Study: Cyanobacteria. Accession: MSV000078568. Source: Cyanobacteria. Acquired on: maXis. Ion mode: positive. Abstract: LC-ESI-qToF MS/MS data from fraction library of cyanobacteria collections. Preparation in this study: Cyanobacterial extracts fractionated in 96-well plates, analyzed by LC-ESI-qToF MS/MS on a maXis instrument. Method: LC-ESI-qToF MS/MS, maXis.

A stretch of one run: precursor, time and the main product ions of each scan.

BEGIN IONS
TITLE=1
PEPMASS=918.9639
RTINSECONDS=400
210.1636 59
226.9490 68
366.1706 58
370.2727 100
374.3105 59
402.1152 68
593.8148 84
605.0344 62
622.3461 68
625.8458 69
638.4431 84
679.4713 59
685.3445 59
752.4710 62
788.4752 68
789.9845 65
813.3369 69
816.9103 63
869.4496 61
890.6091 70
901.9958 69
916.5009 68
END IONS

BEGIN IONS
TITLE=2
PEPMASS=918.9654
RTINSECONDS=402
109.0659 75
196.1215 68
317.0172 63
409.1731 71
427.0834 63
459.2706 69
515.3140 74
557.2391 63
559.9198 66
570.2219 68
699.4124 66
712.8393 78
806.7286 80
834.5049 68
837.8077 75
843.5483 89
844.2246 72
855.9556 63
898.3133 63
900.3302 66
915.4854 65
916.4735 100
END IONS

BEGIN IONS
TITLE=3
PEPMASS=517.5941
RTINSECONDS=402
119.0886 63
149.0932 74
176.0184 79
189.0907 65
204.9436 68
225.0348 65
243.1337 75
259.2472 59
313.3221 63
340.7987 69
343.1860 69
346.0090 84
361.0977 66
387.2014 69
388.2240 66
405.3382 60
439.3966 74
453.6970 65
468.7648 82
504.2574 72
507.5066 60
515.3198 100
END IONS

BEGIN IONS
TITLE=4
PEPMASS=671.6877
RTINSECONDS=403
147.1172 57
186.1010 55
197.0757 54
213.0788 58
288.9249 56
305.1726 55
313.2776 85
314.2752 75
335.2122 56
370.2778 59
395.4243 54
415.1521 76
439.4009 71
453.1294 57
459.7357 66
497.2971 62
510.3483 69
552.2994 62
585.1773 56
619.9517 58
641.3535 100
667.0031 62
END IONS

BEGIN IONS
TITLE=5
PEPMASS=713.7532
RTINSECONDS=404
161.1253 12
220.0922 12
242.1079 14
279.0731 12
305.2108 12
333.1718 12
352.8906 12
460.1890 12
465.2645 11
481.3464 15
497.3082 30
498.3090 18
503.3230 42
576.4876 11
576.8986 12
600.3613 100
601.3699 36
602.2046 13
649.3402 12
679.7362 12
692.3908 12
711.3970 19
END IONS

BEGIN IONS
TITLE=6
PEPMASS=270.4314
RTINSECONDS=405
136.9721 89
142.1777 98
172.0781 94
184.0275 70
212.9626 78
222.0390 76
223.0958 65
223.2028 67
225.2200 87
228.1951 69
238.1333 67
240.1489 80
240.1951 94
250.1494 80
251.1985 96
251.2205 81
254.2479 74
255.1689 69
255.2515 100
256.1265 89
END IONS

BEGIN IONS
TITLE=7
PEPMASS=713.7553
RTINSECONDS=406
125.0929 8
220.0984 8
261.0832 8
301.1535 9
303.2013 12
352.1844 8
383.2218 8
404.2053 8
443.2173 8
497.3102 21
503.3081 14
517.1542 8
551.3925 7
600.3638 100
600.4387 12
601.3711 40
613.4048 8
670.3321 8
681.8441 9
693.7581 8
702.1745 8
711.4211 9
END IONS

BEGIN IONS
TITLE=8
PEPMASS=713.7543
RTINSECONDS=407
220.0950 13
242.2904 6
290.1690 10
325.2110 6
351.1916 10
382.1744 6
399.2158 7
435.2144 7
490.2472 9
503.3138 11
563.3857 6
600.3615 100
601.3648 45
602.3727 15
603.3391 7
613.3914 8
645.4160 8
662.3239 6
665.4720 6
671.2903 6
695.3823 6
711.4377 6
END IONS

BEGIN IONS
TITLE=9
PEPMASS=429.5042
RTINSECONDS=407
105.0674 83
110.1470 69
113.0923 79
133.0265 97
148.1301 72
150.0934 74
161.1353 84
163.1064 79
173.0975 78
187.0032 69
193.9981 69
226.9524 74
235.0602 76
235.2128 76
243.0344 69
291.1172 90
301.0498 74
320.3383 100
355.7182 78
400.1666 78
419.2283 84
427.2523 86
END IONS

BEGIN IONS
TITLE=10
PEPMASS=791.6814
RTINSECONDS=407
129.0676 11
195.1361 11
226.9518 11
234.1107 20
234.9351 12
235.0083 11
275.1608 11
293.1374 11
337.0912 12
391.3392 13
435.2352 11
490.2426 11
535.3806 11
566.4456 11
676.2563 41
677.2573 26
678.2588 64
679.2579 20
691.2651 12
788.4131 11
789.3400 100
789.4818 13
END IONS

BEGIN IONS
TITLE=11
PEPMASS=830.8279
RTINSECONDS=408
161.0974 82
161.1353 63
181.1209 76
216.9213 63
216.9535 63
219.1749 63
313.2794 100
364.2657 61
385.2577 59
401.7085 76
409.1246 61
413.0381 61
533.2555 66
615.4360 65
627.5199 69
646.3596 97
708.3409 69
713.3851 70
780.4280 62
790.4157 61
790.7178 90
829.2966 66
END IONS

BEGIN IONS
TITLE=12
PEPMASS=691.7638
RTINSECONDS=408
109.0949 67
165.0921 74
170.1290 70
198.1109 100
201.1582 72
214.1408 70
214.1635 74
215.1518 91
265.1175 65
311.1939 84
320.0962 71
334.1930 68
354.1999 71
366.2660 67
397.1312 67
417.2830 68
428.7379 80
442.2917 71
592.4921 77
618.2382 70
688.4509 94
689.4258 70
END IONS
